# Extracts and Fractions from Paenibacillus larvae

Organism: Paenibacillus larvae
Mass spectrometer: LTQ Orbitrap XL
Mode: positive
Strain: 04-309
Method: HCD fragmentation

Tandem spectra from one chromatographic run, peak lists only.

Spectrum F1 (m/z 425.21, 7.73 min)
INTERMEDIATE [10-50%]: 121.084	165.897	188.070	196.937	326.797	386.790 | DOMINANT [50-100%]: 120.080	165.893	189.074	326.807

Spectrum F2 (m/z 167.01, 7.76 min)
INTERMEDIATE [10-50%]: 103.046	107.902	109.943	127.936	132.966	139.000	155.917	157.830	162.009 | DOMINANT [50-100%]: 157.011

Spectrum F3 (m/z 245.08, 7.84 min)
MINOR [0-10%]: 165.893	185.005	188.038	196.938	206.049	245.076 | INTERMEDIATE [10-50%]: 166.995	231.044 | DOMINANT [50-100%]: 130.065

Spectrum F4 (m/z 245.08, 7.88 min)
MINOR [0-10%]: 124.905	185.005	188.037	190.179	196.938	206.048 | INTERMEDIATE [10-50%]: 165.887	166.995	231.044 | DOMINANT [50-100%]: 130.065

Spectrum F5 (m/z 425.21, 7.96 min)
INTERMEDIATE [10-50%]: 120.080	121.084	165.891	188.070	189.074	190.077	192.121	196.936 | DOMINANT [50-100%]: 165.889	326.804

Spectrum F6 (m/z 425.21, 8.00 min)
INTERMEDIATE [10-50%]: 121.084	188.070	189.074	192.121	196.937	318.925	386.810 | DOMINANT [50-100%]: 120.080	165.893	326.798

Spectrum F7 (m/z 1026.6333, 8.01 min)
MINOR [0-10%]: 196.936	386.803	526.480	650.460	758.133	881.281 | INTERMEDIATE [10-50%]: 165.893	326.810	971.672 | DOMINANT [50-100%]: 1026.631

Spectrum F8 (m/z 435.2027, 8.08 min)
INTERMEDIATE [10-50%]: 120.080	159.091	165.888	203.117	217.097	244.144	326.802 | DOMINANT [50-100%]: 132.080	175.123	188.070

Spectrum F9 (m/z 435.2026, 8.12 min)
INTERMEDIATE [10-50%]: 120.080	144.080	165.889	175.123	203.117	205.097	217.097 | DOMINANT [50-100%]: 132.080	188.070	326.798

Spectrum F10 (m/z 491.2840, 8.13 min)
MINOR [0-10%]: 326.785	326.813	386.798	463.290	474.276 | INTERMEDIATE [10-50%]: 165.889	326.800	420.247 | DOMINANT [50-100%]: 473.273	491.283

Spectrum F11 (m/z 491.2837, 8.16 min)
MINOR [0-10%]: 100.015	386.794	392.253	402.872	463.288 | INTERMEDIATE [10-50%]: 165.891	326.805	420.246 | DOMINANT [50-100%]: 473.273	491.284

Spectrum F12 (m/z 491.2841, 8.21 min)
MINOR [0-10%]: 143.892	196.938	386.796	420.247	463.289	474.278 | INTERMEDIATE [10-50%]: 165.885	326.803 | DOMINANT [50-100%]: 473.273	491.284

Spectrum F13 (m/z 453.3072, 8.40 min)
INTERMEDIATE [10-50%]: 144.101	165.891	172.096	187.144	221.164	326.800	334.249	425.311	453.307 | DOMINANT [50-100%]: 239.175

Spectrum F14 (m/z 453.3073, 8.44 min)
INTERMEDIATE [10-50%]: 144.101	165.893	172.096	187.144	221.164	326.796	334.249	425.312	453.307 | DOMINANT [50-100%]: 239.175

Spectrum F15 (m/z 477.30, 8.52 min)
MINOR [0-10%]: 196.936	284.267	311.948	326.812	357.138	396.970	455.204 | INTERMEDIATE [10-50%]: 165.895	326.802 | DOMINANT [50-100%]: 477.305

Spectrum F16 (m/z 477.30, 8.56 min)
MINOR [0-10%]: 196.938	202.052	257.096	264.073	274.272	311.949	386.796 | INTERMEDIATE [10-50%]: 165.895	326.796 | DOMINANT [50-100%]: 477.304

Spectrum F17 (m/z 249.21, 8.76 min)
INTERMEDIATE [10-50%]: 164.114	165.898	175.072	181.057	196.937	202.204	205.962	207.182	216.762 | DOMINANT [50-100%]: 165.895

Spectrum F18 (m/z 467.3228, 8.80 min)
INTERMEDIATE [10-50%]: 144.101	165.892	172.097	187.144	235.180	326.792	326.800	348.264	467.323 | DOMINANT [50-100%]: 253.191

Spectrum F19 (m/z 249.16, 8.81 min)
MINOR [0-10%]: 103.020	122.039	133.069	147.883	160.184	180.105	196.935	207.219 | INTERMEDIATE [10-50%]: 165.891 | DOMINANT [50-100%]: 249.159

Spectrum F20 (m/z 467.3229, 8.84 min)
MINOR [0-10%]: 467.322 | INTERMEDIATE [10-50%]: 144.102	165.892	172.096	187.144	235.180	326.800	326.809	348.265 | DOMINANT [50-100%]: 253.191

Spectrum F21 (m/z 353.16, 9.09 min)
MINOR [0-10%]: 171.807	196.936	209.851	247.096	311.948	323.222	328.253 | INTERMEDIATE [10-50%]: 165.896	326.808 | DOMINANT [50-100%]: 353.157

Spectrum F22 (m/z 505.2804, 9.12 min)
MINOR [0-10%]: 326.792 | INTERMEDIATE [10-50%]: 126.127	165.895	196.937	301.191	326.801	326.814	358.212 | DOMINANT [50-100%]: 202.159	273.196

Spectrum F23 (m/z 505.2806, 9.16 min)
MINOR [0-10%]: 196.938	377.044	386.807 | INTERMEDIATE [10-50%]: 126.127	165.893	326.792	326.801	358.212 | DOMINANT [50-100%]: 202.159	273.196

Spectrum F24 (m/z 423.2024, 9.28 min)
MINOR [0-10%]: 100.014	146.059 | INTERMEDIATE [10-50%]: 159.091	165.896	191.117	205.097	276.134	326.813 | DOMINANT [50-100%]: 120.080	188.070

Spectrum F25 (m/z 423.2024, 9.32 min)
MINOR [0-10%]: 146.059	196.935 | INTERMEDIATE [10-50%]: 159.091	165.895	191.117	205.097	276.134	326.796 | DOMINANT [50-100%]: 120.080	188.070

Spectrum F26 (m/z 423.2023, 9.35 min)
MINOR [0-10%]: 146.060	219.113 | INTERMEDIATE [10-50%]: 159.091	165.891	191.117	205.097	276.134	326.799 | DOMINANT [50-100%]: 120.080	188.070

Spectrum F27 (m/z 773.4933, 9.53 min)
MINOR [0-10%]: 100.014	196.938	235.939	526.512	650.418	650.451	758.178 | INTERMEDIATE [10-50%]: 165.901	326.805 | DOMINANT [50-100%]: 398.241

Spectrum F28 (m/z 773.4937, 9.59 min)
MINOR [0-10%]: 100.013	386.816	483.837	526.500	546.586	572.209	758.164 | INTERMEDIATE [10-50%]: 165.893	326.809 | DOMINANT [50-100%]: 398.241

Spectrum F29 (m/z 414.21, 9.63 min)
MINOR [0-10%]: 189.980	196.786	196.939	198.184	303.300	310.333	386.816 | INTERMEDIATE [10-50%]: 165.897	326.800 | DOMINANT [50-100%]: 414.215

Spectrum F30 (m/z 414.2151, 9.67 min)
MINOR [0-10%]: 120.890	182.053	196.938	260.045	330.941	331.088	399.844 | INTERMEDIATE [10-50%]: 165.897	326.801 | DOMINANT [50-100%]: 414.215

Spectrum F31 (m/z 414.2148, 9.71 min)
MINOR [0-10%]: 100.013	108.952	121.957	196.939	321.999	326.795	383.068 | INTERMEDIATE [10-50%]: 165.895	326.807 | DOMINANT [50-100%]: 414.215

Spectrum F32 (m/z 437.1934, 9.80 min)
MINOR [0-10%]: 103.898	132.901	183.165	196.939	230.836	386.804 | INTERMEDIATE [10-50%]: 165.896	326.807	326.819 | DOMINANT [50-100%]: 437.193

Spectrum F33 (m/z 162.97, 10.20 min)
MINOR [0-10%]: 100.014	110.844	112.080	119.011	119.079	121.144	128.118	151.177 | INTERMEDIATE [10-50%]: 102.970 | DOMINANT [50-100%]: 162.973

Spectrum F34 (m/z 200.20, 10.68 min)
MINOR [0-10%]: 113.122	119.840	125.984	137.925	138.061	162.930	170.816	196.939 | INTERMEDIATE [10-50%]: 165.895 | DOMINANT [50-100%]: 200.200

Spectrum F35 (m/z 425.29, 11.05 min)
MINOR [0-10%]: 100.949	163.178	183.875	196.788	196.940	256.207	318.746 | INTERMEDIATE [10-50%]: 165.896	326.812 | DOMINANT [50-100%]: 425.287

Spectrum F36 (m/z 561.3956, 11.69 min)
MINOR [0-10%]: 165.124	196.943	275.098	294.897	326.800	401.686	526.485 | INTERMEDIATE [10-50%]: 165.895	326.809 | DOMINANT [50-100%]: 561.397

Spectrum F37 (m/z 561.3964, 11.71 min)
MINOR [0-10%]: 137.967	139.840	197.856	356.195	373.656	386.805	526.487 | INTERMEDIATE [10-50%]: 165.896	326.809 | DOMINANT [50-100%]: 561.397

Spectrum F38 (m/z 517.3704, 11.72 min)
MINOR [0-10%]: 133.080	187.784	196.944	326.804	386.796	386.814	461.362 | INTERMEDIATE [10-50%]: 165.895	326.813 | DOMINANT [50-100%]: 517.371

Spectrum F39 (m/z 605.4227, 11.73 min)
MINOR [0-10%]: 145.013	196.944	327.904	386.812	428.658	560.924 | INTERMEDIATE [10-50%]: 165.893	326.809	526.491 | DOMINANT [50-100%]: 605.423

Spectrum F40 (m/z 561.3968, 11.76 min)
MINOR [0-10%]: 196.942	234.769	249.079	330.907	447.219	482.523	526.493 | INTERMEDIATE [10-50%]: 165.894	326.814 | DOMINANT [50-100%]: 561.397

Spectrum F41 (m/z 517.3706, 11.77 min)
MINOR [0-10%]: 259.745	260.066	347.011	386.806	389.923	487.227	487.538 | INTERMEDIATE [10-50%]: 165.887	326.814 | DOMINANT [50-100%]: 517.371

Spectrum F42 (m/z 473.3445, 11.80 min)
MINOR [0-10%]: 110.937	196.942	206.028	291.316	386.811	401.683	415.342 | INTERMEDIATE [10-50%]: 165.885	326.809 | DOMINANT [50-100%]: 473.344

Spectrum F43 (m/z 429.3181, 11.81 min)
MINOR [0-10%]: 165.885	196.941	311.839	321.715	326.817	326.828	360.085	386.816 | INTERMEDIATE [10-50%]: 165.888 | DOMINANT [50-100%]: 429.318

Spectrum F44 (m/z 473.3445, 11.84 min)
MINOR [0-10%]: 120.134	196.941	236.131	240.960	326.807	386.798	427.126 | INTERMEDIATE [10-50%]: 165.894	326.815 | DOMINANT [50-100%]: 473.344

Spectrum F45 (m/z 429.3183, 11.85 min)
MINOR [0-10%]: 165.894	255.757	309.355	329.728	360.346	386.804	401.652	426.220 | INTERMEDIATE [10-50%]: 326.819 | DOMINANT [50-100%]: 429.318

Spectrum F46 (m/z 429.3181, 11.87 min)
MINOR [0-10%]: 203.785	226.921	307.369	312.000	315.239	386.802	410.955 | INTERMEDIATE [10-50%]: 165.896	326.813 | DOMINANT [50-100%]: 429.318

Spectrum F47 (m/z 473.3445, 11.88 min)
MINOR [0-10%]: 196.941	279.817	311.998	359.082	386.806	428.651	453.220 | INTERMEDIATE [10-50%]: 165.897	326.811 | DOMINANT [50-100%]: 473.344

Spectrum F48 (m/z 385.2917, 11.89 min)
MINOR [0-10%]: 128.107	165.805	188.979	280.794	311.996	317.296	326.806 | INTERMEDIATE [10-50%]: 165.899	326.814 | DOMINANT [50-100%]: 385.292

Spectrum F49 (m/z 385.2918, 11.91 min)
MINOR [0-10%]: 196.942	206.072	265.249	311.995	354.334	357.827	378.724 | INTERMEDIATE [10-50%]: 165.898	326.820 | DOMINANT [50-100%]: 385.292

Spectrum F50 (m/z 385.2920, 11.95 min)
MINOR [0-10%]: 142.120	196.938	222.954	276.136	296.967	326.816	379.291 | INTERMEDIATE [10-50%]: 165.899	326.808 | DOMINANT [50-100%]: 385.292

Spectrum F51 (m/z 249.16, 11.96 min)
MINOR [0-10%]: 105.936	122.993	133.034	159.960	165.831	170.793	196.940 | INTERMEDIATE [10-50%]: 165.899 | DOMINANT [50-100%]: 249.159

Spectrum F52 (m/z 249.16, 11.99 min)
MINOR [0-10%]: 111.141	132.881	136.868	164.934	196.941	227.749	231.291	234.000 | INTERMEDIATE [10-50%]: 165.897 | DOMINANT [50-100%]: 249.159

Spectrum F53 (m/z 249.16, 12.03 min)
MINOR [0-10%]: 103.983	109.877	110.003	125.058	130.851	145.998	148.185 | INTERMEDIATE [10-50%]: 165.899	196.941 | DOMINANT [50-100%]: 249.159

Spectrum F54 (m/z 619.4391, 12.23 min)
MINOR [0-10%]: 111.993	297.800	311.980	326.802	370.345	386.814 | INTERMEDIATE [10-50%]: 165.898	326.814	526.499 | DOMINANT [50-100%]: 619.438

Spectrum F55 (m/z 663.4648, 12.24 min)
MINOR [0-10%]: 258.715	551.896	580.088 | INTERMEDIATE [10-50%]: 165.898	196.940	326.810	386.813	526.493	650.677 | DOMINANT [50-100%]: 663.465

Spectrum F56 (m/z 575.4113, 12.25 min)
MINOR [0-10%]: 123.112	165.904	367.302	377.301	386.812	514.276 | INTERMEDIATE [10-50%]: 165.899	326.812	526.494 | DOMINANT [50-100%]: 575.412

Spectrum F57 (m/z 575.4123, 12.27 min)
MINOR [0-10%]: 143.098	196.940	259.851	311.983	386.813	401.684	526.496 | INTERMEDIATE [10-50%]: 165.902	326.810 | DOMINANT [50-100%]: 575.412

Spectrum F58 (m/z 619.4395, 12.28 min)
MINOR [0-10%]: 196.940	386.810	401.686	429.257	526.489	531.612	584.982 | INTERMEDIATE [10-50%]: 165.900	326.805 | DOMINANT [50-100%]: 619.439

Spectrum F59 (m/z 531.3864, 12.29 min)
MINOR [0-10%]: 195.119	196.940	204.932	263.115	386.823	401.680	526.507 | INTERMEDIATE [10-50%]: 165.902	326.812 | DOMINANT [50-100%]: 531.386

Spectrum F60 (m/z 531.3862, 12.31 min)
MINOR [0-10%]: 196.940	318.171	326.788	379.468	383.719	464.410	526.492 | INTERMEDIATE [10-50%]: 165.900	326.799 | DOMINANT [50-100%]: 531.386

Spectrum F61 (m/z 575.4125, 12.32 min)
MINOR [0-10%]: 196.940	311.986	386.819	411.940	412.197	425.792	526.500 | INTERMEDIATE [10-50%]: 165.901	326.807 | DOMINANT [50-100%]: 575.412

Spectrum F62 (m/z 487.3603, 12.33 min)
MINOR [0-10%]: 164.014	196.940	268.112	286.193	386.810	401.684	410.001 | INTERMEDIATE [10-50%]: 165.902	326.804 | DOMINANT [50-100%]: 487.360

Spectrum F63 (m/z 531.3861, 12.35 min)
MINOR [0-10%]: 100.118	233.919	386.822	399.165	462.877	487.538	526.506 | INTERMEDIATE [10-50%]: 165.903	326.805 | DOMINANT [50-100%]: 531.386

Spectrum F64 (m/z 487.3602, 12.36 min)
MINOR [0-10%]: 165.897	165.901	165.904	196.940	249.006	311.987	326.817	386.803 | INTERMEDIATE [10-50%]: 326.809 | DOMINANT [50-100%]: 487.360

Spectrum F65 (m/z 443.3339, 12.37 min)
MINOR [0-10%]: 165.902	196.941	234.100	241.287	272.867	275.888	308.096	311.984 | INTERMEDIATE [10-50%]: 326.809 | DOMINANT [50-100%]: 443.334

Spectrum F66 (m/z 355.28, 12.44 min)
MINOR [0-10%]: 111.051	196.942	211.829	257.836	258.881	296.158	311.995 | INTERMEDIATE [10-50%]: 165.900	326.814 | DOMINANT [50-100%]: 355.281

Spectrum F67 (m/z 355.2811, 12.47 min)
MINOR [0-10%]: 156.185	196.942	221.146	228.955	306.754	317.223	329.669 | INTERMEDIATE [10-50%]: 165.899	326.804 | DOMINANT [50-100%]: 355.281

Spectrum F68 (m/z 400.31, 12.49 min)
MINOR [0-10%]: 133.067	166.818	196.941	311.980	324.188	386.804 | INTERMEDIATE [10-50%]: 165.901	326.801	326.810 | DOMINANT [50-100%]: 400.311

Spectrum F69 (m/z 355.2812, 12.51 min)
MINOR [0-10%]: 109.984	143.171	165.904	196.940	214.875	255.296	308.345	344.236 | INTERMEDIATE [10-50%]: 326.796 | DOMINANT [50-100%]: 355.281

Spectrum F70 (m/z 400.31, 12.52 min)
MINOR [0-10%]: 289.129	317.381	326.815	364.990	366.011	373.407	386.809 | INTERMEDIATE [10-50%]: 165.904	326.806 | DOMINANT [50-100%]: 400.311

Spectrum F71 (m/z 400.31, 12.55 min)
MINOR [0-10%]: 210.251	224.983	240.063	243.019	326.797	351.757	386.801 | INTERMEDIATE [10-50%]: 165.907	326.807 | DOMINANT [50-100%]: 400.311

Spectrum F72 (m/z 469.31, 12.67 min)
MINOR [0-10%]: 147.866	179.909	229.941	342.168	371.007	386.800	401.694 | INTERMEDIATE [10-50%]: 165.900	326.791 | DOMINANT [50-100%]: 469.313

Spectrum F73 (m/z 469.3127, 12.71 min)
MINOR [0-10%]: 165.897	196.941	230.161	311.994	314.087	326.808	386.812	435.249 | INTERMEDIATE [10-50%]: 326.801 | DOMINANT [50-100%]: 469.313

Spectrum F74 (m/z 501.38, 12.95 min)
MINOR [0-10%]: 103.892	311.976	382.193	386.808	390.294	401.742	437.526 | INTERMEDIATE [10-50%]: 165.906	326.806 | DOMINANT [50-100%]: 501.376

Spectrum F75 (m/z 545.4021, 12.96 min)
MINOR [0-10%]: 196.938	230.006	386.814	401.732	487.518 | INTERMEDIATE [10-50%]: 165.905	326.806	326.815	526.491 | DOMINANT [50-100%]: 545.402

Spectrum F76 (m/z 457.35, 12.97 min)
MINOR [0-10%]: 140.824	165.906	196.940	284.768	386.808	401.734 | INTERMEDIATE [10-50%]: 165.903	326.809	326.819 | DOMINANT [50-100%]: 457.350

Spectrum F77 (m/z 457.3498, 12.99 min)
MINOR [0-10%]: 197.019	312.663	314.996	386.813	402.118	411.246	417.414 | INTERMEDIATE [10-50%]: 165.903	326.810 | DOMINANT [50-100%]: 457.350

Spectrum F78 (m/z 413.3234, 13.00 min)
MINOR [0-10%]: 165.907	196.941	283.757	311.976	328.360	384.437	386.813 | INTERMEDIATE [10-50%]: 165.905	326.811 | DOMINANT [50-100%]: 413.323

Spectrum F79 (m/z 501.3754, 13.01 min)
MINOR [0-10%]: 163.802	253.111	265.766	386.817	401.659	469.752	490.196 | INTERMEDIATE [10-50%]: 165.900	326.809 | DOMINANT [50-100%]: 501.375

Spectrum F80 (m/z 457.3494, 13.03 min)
MINOR [0-10%]: 196.937	213.904	238.928	272.153	275.804	330.320	386.813 | INTERMEDIATE [10-50%]: 165.897	326.814 | DOMINANT [50-100%]: 457.349

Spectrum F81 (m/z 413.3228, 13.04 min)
MINOR [0-10%]: 120.131	196.939	211.226	221.875	255.834	326.823	386.806 | INTERMEDIATE [10-50%]: 165.899	326.813 | DOMINANT [50-100%]: 413.323

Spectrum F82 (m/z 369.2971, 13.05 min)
MINOR [0-10%]: 104.095	165.902	196.941	243.955	311.980	319.290	361.384 | INTERMEDIATE [10-50%]: 165.899	326.818 | DOMINANT [50-100%]: 369.297

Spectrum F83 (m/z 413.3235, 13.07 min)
MINOR [0-10%]: 165.052	181.943	196.939	247.998	326.804	354.429	401.742 | INTERMEDIATE [10-50%]: 165.903	326.795 | DOMINANT [50-100%]: 413.323

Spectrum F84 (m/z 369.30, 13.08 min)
MINOR [0-10%]: 122.005	130.170	196.939	218.128	289.064	311.978	352.996 | INTERMEDIATE [10-50%]: 165.903	326.805 | DOMINANT [50-100%]: 369.297

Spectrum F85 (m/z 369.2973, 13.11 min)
MINOR [0-10%]: 150.047	166.029	181.893	196.941	216.178	334.964	366.907 | INTERMEDIATE [10-50%]: 165.905	326.809 | DOMINANT [50-100%]: 369.297

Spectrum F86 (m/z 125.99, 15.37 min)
MINOR [0-10%]: 108.889 | INTERMEDIATE [10-50%]: 120.980 | DOMINANT [50-100%]: 102.970

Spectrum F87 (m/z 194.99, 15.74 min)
MINOR [0-10%]: 117.054	131.128	145.077	154.954 | INTERMEDIATE [10-50%]: 165.910	185.005 | DOMINANT [50-100%]: 166.995	194.990

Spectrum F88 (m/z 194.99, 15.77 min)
MINOR [0-10%]: 106.992	157.010	169.175	175.184	177.205 | INTERMEDIATE [10-50%]: 165.911	185.006 | DOMINANT [50-100%]: 166.995	194.990

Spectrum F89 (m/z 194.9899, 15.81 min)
MINOR [0-10%]: 106.992	113.910	116.060	151.134	157.011	160.128 | INTERMEDIATE [10-50%]: 165.910	185.005 | DOMINANT [50-100%]: 166.995	194.990

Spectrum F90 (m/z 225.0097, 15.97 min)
MINOR [0-10%]: 100.013	122.008	125.983	136.940	137.011	183.017	225.010 | INTERMEDIATE [10-50%]: 146.996	165.911 | DOMINANT [50-100%]: 165.006

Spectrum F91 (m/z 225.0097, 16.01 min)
MINOR [0-10%]: 100.013	117.993	137.011	188.022	189.876	213.044	225.010 | INTERMEDIATE [10-50%]: 146.995	165.914 | DOMINANT [50-100%]: 165.006

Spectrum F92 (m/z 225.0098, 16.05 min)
MINOR [0-10%]: 104.134	119.000	137.011	162.972	165.916	196.945	225.010 | INTERMEDIATE [10-50%]: 146.996	165.913 | DOMINANT [50-100%]: 165.006

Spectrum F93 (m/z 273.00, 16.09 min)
MINOR [0-10%]: 109.965	132.899	141.155	169.087	192.991	246.269	270.797 | INTERMEDIATE [10-50%]: 165.911 | DOMINANT [50-100%]: 194.990

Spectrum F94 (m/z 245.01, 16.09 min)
MINOR [0-10%]: 124.143	141.004	165.905	171.821	176.932	176.987	213.974 | INTERMEDIATE [10-50%]: 165.909	185.005 | DOMINANT [50-100%]: 166.995

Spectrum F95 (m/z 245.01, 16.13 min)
MINOR [0-10%]: 124.998	152.037	162.971	166.966	184.969	196.947	207.836 | INTERMEDIATE [10-50%]: 165.907	185.006 | DOMINANT [50-100%]: 166.995

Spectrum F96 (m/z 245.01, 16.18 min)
MINOR [0-10%]: 109.083	165.119	166.966	170.056	184.969	196.947	204.223 | INTERMEDIATE [10-50%]: 165.909	185.005 | DOMINANT [50-100%]: 166.995

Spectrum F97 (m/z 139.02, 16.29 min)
INTERMEDIATE [10-50%]: 122.062 | DOMINANT [50-100%]: 116.005	116.971	118.001

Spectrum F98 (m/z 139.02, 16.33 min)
INTERMEDIATE [10-50%]: 103.035	110.964	114.147	135.971 | DOMINANT [50-100%]: 100.013	106.999	116.005	117.002	118.001	134.139

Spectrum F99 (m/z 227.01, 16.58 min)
MINOR [0-10%]: 149.000	190.086	196.944	222.054 | INTERMEDIATE [10-50%]: 148.993	158.953	165.006	165.907	167.001 | DOMINANT [50-100%]: 167.004

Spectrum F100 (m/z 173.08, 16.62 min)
MINOR [0-10%]: 106.075	117.974	123.061	123.164	136.999	138.998	149.835	165.902 | INTERMEDIATE [10-50%]: 165.907 | DOMINANT [50-100%]: 173.078
